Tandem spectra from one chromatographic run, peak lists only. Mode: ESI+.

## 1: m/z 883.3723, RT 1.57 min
166.087|22
295.129|100
296.133|18

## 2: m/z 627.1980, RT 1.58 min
166.086|16
222.045|9
240.055|14
295.129|17
296.131|7
333.076|48
334.057|7
334.081|7
351.087|100
352.090|23
369.100|19
498.152|14
624.031|21
627.200|15

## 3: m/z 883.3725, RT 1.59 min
166.086|25
295.130|100
296.132|16

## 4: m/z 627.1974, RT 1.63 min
120.081|8
166.087|24
204.034|7
222.045|14
240.056|14
295.128|15
333.079|41
334.073|7
351.087|100
352.086|19
369.097|16
498.153|10
624.034|20
627.198|12

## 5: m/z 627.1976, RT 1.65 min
166.086|16
204.036|7
222.045|9
240.054|8
295.129|17
317.105|8
333.076|32
334.079|7
351.086|100
352.090|16
369.100|16
498.152|11
624.035|43
627.202|8

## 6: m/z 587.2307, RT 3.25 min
185.040|4
297.130|5
341.154|6
409.184|4
411.199|100
412.202|27
413.213|50
414.213|9
587.227|7

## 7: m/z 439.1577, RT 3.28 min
137.059|7
169.088|6
181.084|8
187.020|5
215.054|8
221.117|8
225.037|6
251.124|14
253.105|6
253.142|12
267.121|6
293.099|10
309.164|7
439.159|100

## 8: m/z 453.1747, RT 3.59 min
137.059|6
209.076|9
253.144|7
265.105|11
267.124|17
269.054|5
294.072|6
295.149|9
453.175|100

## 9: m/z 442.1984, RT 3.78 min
120.081|100
121.084|11
123.041|8
131.051|8
135.081|18
166.086|51
186.092|17
187.113|21
209.081|7
215.106|14
233.114|8
245.116|7
278.107|12
295.130|23

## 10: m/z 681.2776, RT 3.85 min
204.071|6
206.080|4
209.075|4
237.111|5
259.108|6
301.120|61
302.121|14
313.118|6
319.129|100
320.132|20
337.140|22
345.148|12

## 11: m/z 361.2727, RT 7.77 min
83.051|9
97.065|14
101.059|8
109.066|12
111.080|8
113.060|8
123.082|16
145.099|12
149.095|8
153.092|12
157.017|8
197.077|7
358.375|7
361.273|100

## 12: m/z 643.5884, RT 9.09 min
121.014|44
123.042|70
123.080|40
137.008|49
153.003|41
171.015|100
181.085|44
197.078|47
209.079|41
255.120|46
329.155|64
341.158|57
391.306|86
643.589|41

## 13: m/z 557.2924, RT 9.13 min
97.066|26
123.043|100
123.083|40
137.058|55
179.069|40
181.084|56
183.064|26
195.100|42
197.078|39
209.079|43
237.110|71
295.113|30
311.147|28
313.160|34

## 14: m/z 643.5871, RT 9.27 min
121.014|36
123.042|52
137.009|52
137.057|35
153.004|41
171.015|100
181.084|31
195.101|29
197.079|30
223.094|27
329.158|39
341.158|26
391.307|67
643.587|33

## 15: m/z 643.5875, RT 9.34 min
121.014|46
123.042|53
137.009|43
137.057|41
153.004|56
171.015|98
181.084|55
197.080|32
209.079|61
329.157|54
341.158|35
391.305|100
392.310|33
643.591|75

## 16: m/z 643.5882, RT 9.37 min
121.014|47
123.042|41
137.009|44
137.058|30
153.004|65
171.015|100
181.084|34
197.079|29
209.079|40
237.111|34
329.158|40
341.157|31
391.307|64
643.587|34

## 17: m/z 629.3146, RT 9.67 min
123.043|69
123.081|39
137.060|44
181.083|40
195.101|34
197.080|46
209.079|44
237.110|44
255.121|39
311.146|29
323.149|32
325.164|43
329.158|100
341.157|42

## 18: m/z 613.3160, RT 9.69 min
123.043|82
123.081|45
137.059|52
181.085|94
183.063|47
193.084|43
197.079|52
209.078|61
237.110|47
255.121|47
295.152|49
311.145|55
329.159|100
341.160|52

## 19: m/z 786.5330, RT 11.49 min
123.042|6
124.088|100
125.090|7
195.099|5
495.266|27
496.272|9
551.329|43
552.333|15
607.391|44
608.398|16
609.397|5
663.453|35
664.455|17
665.461|5

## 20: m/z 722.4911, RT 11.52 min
439.206|17
495.267|85
496.271|25
551.329|100
552.332|34
553.337|7
607.391|87
608.395|36
609.399|8
663.454|56
664.457|29
665.459|6
685.437|20
686.441|5

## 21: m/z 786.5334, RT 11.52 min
122.097|8
124.088|100
125.091|6
439.203|5
495.267|30
496.270|12
551.329|43
552.332|15
607.391|43
608.395|17
663.454|36
664.457|18

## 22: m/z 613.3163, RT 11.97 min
123.042|66
124.088|36
137.059|69
181.084|74
195.099|55
209.080|44
223.095|32
237.111|33
251.127|31
255.121|48
295.151|53
311.148|50
313.160|36
329.158|100

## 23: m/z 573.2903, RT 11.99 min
123.043|79
123.080|42
137.059|27
181.085|45
195.100|48
197.081|45
209.079|27
221.117|26
251.129|25
255.122|63
313.163|34
325.165|26
329.158|100
571.508|24

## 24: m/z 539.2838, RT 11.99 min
123.043|15
123.081|8
124.088|12
181.084|13
195.099|8
209.078|8
223.094|8
235.131|8
237.112|14
281.296|19
282.280|100
283.283|25
293.137|8
299.305|24

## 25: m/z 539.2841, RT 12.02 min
123.043|16
124.086|8
137.059|8
181.084|12
195.099|11
209.078|10
223.094|8
237.110|11
251.129|8
281.297|16
282.280|100
283.283|21
295.152|8
299.305|18

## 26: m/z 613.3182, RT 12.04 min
123.042|74
137.060|46
181.084|78
195.100|62
197.080|45
209.079|56
223.093|43
237.110|64
253.106|41
255.122|39
295.152|57
309.134|45
311.147|58
329.158|100

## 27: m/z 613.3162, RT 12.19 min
123.043|100
137.058|78
179.069|45
181.085|56
195.099|54
197.080|66
209.078|62
237.110|51
255.120|52
295.152|60
311.147|61
313.163|45
329.159|95
341.157|52

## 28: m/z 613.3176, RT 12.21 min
123.043|90
137.059|47
181.085|43
193.086|36
195.099|44
197.078|56
209.078|35
237.110|51
255.119|35
295.152|41
311.148|50
329.157|100
341.158|41
369.190|34

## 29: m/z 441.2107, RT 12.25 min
121.063|26
123.042|100
179.069|40
181.083|48
183.065|48
193.084|29
195.098|42
197.079|33
209.079|43
223.096|34
237.112|69
251.126|29
255.121|62
439.234|30

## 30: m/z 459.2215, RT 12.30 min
123.042|100
137.057|70
165.053|31
179.106|27
181.085|58
183.065|48
193.085|27
195.098|33
197.078|55
211.094|30
237.111|36
255.121|75
269.140|38
329.158|29

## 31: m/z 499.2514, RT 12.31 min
123.042|100
137.059|29
179.068|31
181.084|49
183.064|39
195.100|37
209.079|31
223.096|38
235.131|41
237.110|49
251.127|36
255.119|65
267.121|28
295.150|38

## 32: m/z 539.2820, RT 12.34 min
123.042|100
137.059|44
179.069|50
181.085|97
193.084|48
195.100|52
209.080|61
221.116|40
223.094|55
237.111|76
251.128|44
267.120|43
282.280|55
295.153|78

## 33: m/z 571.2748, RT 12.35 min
123.042|100
137.058|46
181.085|42
183.064|38
195.099|51
197.079|51
209.080|62
237.111|56
251.127|41
255.122|44
295.153|37
311.149|40
313.162|42
329.160|94

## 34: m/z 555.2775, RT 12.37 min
123.042|74
137.058|56
179.069|45
181.084|100
193.084|38
195.099|45
197.079|48
209.079|57
223.096|38
237.111|71
251.128|43
255.120|38
295.153|75
311.148|40

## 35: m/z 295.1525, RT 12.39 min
123.043|23
137.055|6
179.068|100
180.071|7
181.082|6
195.100|13
221.117|12
235.098|13
235.131|11
237.111|80
238.114|11
293.135|16
293.171|12
295.154|20

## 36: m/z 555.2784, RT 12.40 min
123.042|100
137.058|36
181.083|75
193.085|42
195.101|49
197.080|41
209.079|41
223.094|43
235.130|28
237.111|44
251.128|34
255.122|40
295.154|54
311.149|31

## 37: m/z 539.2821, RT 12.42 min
123.042|86
179.071|37
181.085|75
195.100|43
197.081|49
209.078|48
223.095|37
235.130|34
237.110|100
251.125|41
255.121|33
295.152|62
537.299|34
539.285|46

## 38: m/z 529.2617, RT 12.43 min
123.042|100
137.058|32
181.084|48
193.086|29
195.100|33
197.079|50
209.078|61
223.094|26
237.109|36
255.122|42
267.122|44
283.114|27
329.159|23
529.263|27

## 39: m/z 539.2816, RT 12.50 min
123.043|100
181.085|67
193.084|36
195.101|36
221.116|46
223.096|31
235.131|40
237.111|47
249.110|35
251.127|38
293.138|34
295.117|35
295.154|51
539.286|35

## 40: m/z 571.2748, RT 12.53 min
123.043|100
137.058|69
179.071|39
181.084|75
195.100|49
197.080|64
209.079|74
237.113|39
251.127|38
253.106|36
255.120|62
267.119|37
295.153|43
329.158|83

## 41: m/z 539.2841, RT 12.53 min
123.042|87
137.058|51
177.091|44
181.084|100
195.100|64
197.080|47
209.079|64
223.095|43
235.133|48
237.111|76
251.126|41
295.153|61
537.262|37
537.301|39

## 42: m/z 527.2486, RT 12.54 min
123.043|100
137.059|37
181.085|48
183.062|25
195.101|29
197.080|36
209.080|71
221.117|25
223.096|24
237.112|29
255.123|29
267.120|39
281.135|30
525.302|26

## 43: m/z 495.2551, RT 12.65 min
123.044|100
177.089|32
179.069|41
181.085|61
193.085|46
195.098|37
209.080|53
223.096|33
235.131|41
237.111|82
251.090|38
251.128|36
253.107|33
495.260|53

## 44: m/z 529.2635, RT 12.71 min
123.042|100
137.059|36
181.084|70
195.101|36
197.078|49
209.080|45
211.093|23
237.112|41
251.126|28
253.104|26
255.121|40
267.123|42
283.118|28
329.158|24

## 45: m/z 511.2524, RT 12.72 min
123.043|100
137.058|33
179.070|28
181.085|32
193.085|33
195.100|50
197.079|39
209.080|67
223.095|50
237.112|48
251.126|44
255.123|26
267.121|42
511.252|24

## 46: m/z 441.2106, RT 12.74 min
123.042|100
137.059|45
179.069|46
181.084|59
183.064|48
195.099|43
197.079|41
209.080|46
223.095|41
235.132|38
237.110|83
251.128|43
255.122|57
267.122|41

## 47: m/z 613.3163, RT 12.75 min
123.043|100
137.058|50
181.084|84
193.086|30
195.100|43
197.079|58
209.079|45
223.095|31
237.111|64
255.121|48
295.150|58
311.147|74
313.161|44
329.157|80

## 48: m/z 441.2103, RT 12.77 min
123.043|100
137.056|37
181.085|42
193.085|33
195.098|32
197.080|29
209.080|38
235.131|33
237.112|65
251.127|31
255.121|44
267.121|35
295.153|36
439.228|33

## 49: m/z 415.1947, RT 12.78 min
123.042|64
137.058|16
179.066|14
181.085|26
183.064|19
195.100|15
197.080|35
209.079|100
223.094|41
255.122|61
267.120|17
281.133|13
283.120|24
415.192|24

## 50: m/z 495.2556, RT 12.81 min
123.043|100
137.057|44
163.074|33
179.068|45
181.084|50
193.085|58
195.097|34
197.079|56
209.079|42
235.131|33
237.111|63
251.126|54
295.151|38
495.256|52

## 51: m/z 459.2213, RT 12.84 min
123.042|100
137.059|38
181.084|33
183.065|41
193.084|25
195.101|28
197.079|46
209.079|33
237.110|20
251.089|17
255.120|90
269.137|33
329.159|21
457.323|17

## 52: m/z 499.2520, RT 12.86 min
123.043|100
137.057|26
179.068|29
181.084|69
183.064|30
193.084|26
195.101|49
197.081|38
209.080|36
237.109|45
251.127|23
255.121|59
295.153|36
309.168|27

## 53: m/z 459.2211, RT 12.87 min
123.043|100
137.059|47
165.052|30
179.067|25
181.084|52
183.064|43
195.100|27
197.078|76
209.079|35
237.110|24
255.123|75
267.119|25
269.136|46
329.160|31

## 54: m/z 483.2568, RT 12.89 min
123.042|100
177.088|39
179.068|53
181.085|60
193.083|41
195.100|46
209.080|51
223.095|49
235.131|49
237.111|87
251.127|40
255.121|38
295.151|32
483.258|36

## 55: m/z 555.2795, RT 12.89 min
123.042|100
137.058|63
179.068|51
181.085|82
195.100|63
197.079|48
209.079|37
223.095|47
235.133|37
237.110|62
251.128|37
255.121|63
295.153|43
311.147|44

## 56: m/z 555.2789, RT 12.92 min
123.043|100
137.058|43
179.068|44
181.085|71
193.085|47
195.100|84
197.081|40
209.079|50
223.095|53
237.111|77
255.122|62
295.152|48
311.148|54
553.293|40

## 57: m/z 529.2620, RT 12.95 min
123.043|87
137.059|64
181.083|70
183.064|51
195.101|38
197.079|61
209.080|100
211.096|42
223.095|43
237.110|54
255.121|55
267.120|100
283.117|40
529.263|37

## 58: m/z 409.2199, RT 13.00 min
123.042|69
179.068|57
181.084|38
193.087|52
195.100|42
209.080|35
223.095|53
237.110|77
277.145|46
293.137|32
351.179|51
407.203|35
407.241|34
409.218|100

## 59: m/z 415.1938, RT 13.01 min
123.042|58
137.057|27
165.055|19
181.083|36
183.063|39
191.108|15
195.100|22
197.080|41
209.080|100
211.093|19
223.095|31
255.121|88
267.120|30
329.161|17

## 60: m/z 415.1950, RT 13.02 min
123.043|66
137.057|18
181.086|25
183.065|16
195.098|20
197.079|25
207.099|20
209.080|100
210.083|17
223.094|32
255.121|60
267.121|26
283.115|21
415.195|18

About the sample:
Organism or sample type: Vigna unguiculata
Acquired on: maXis
Sample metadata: strain: ADUA; extract: methanol; method: 2-fold diluted
Dataset: legume consumption untargeted MS data
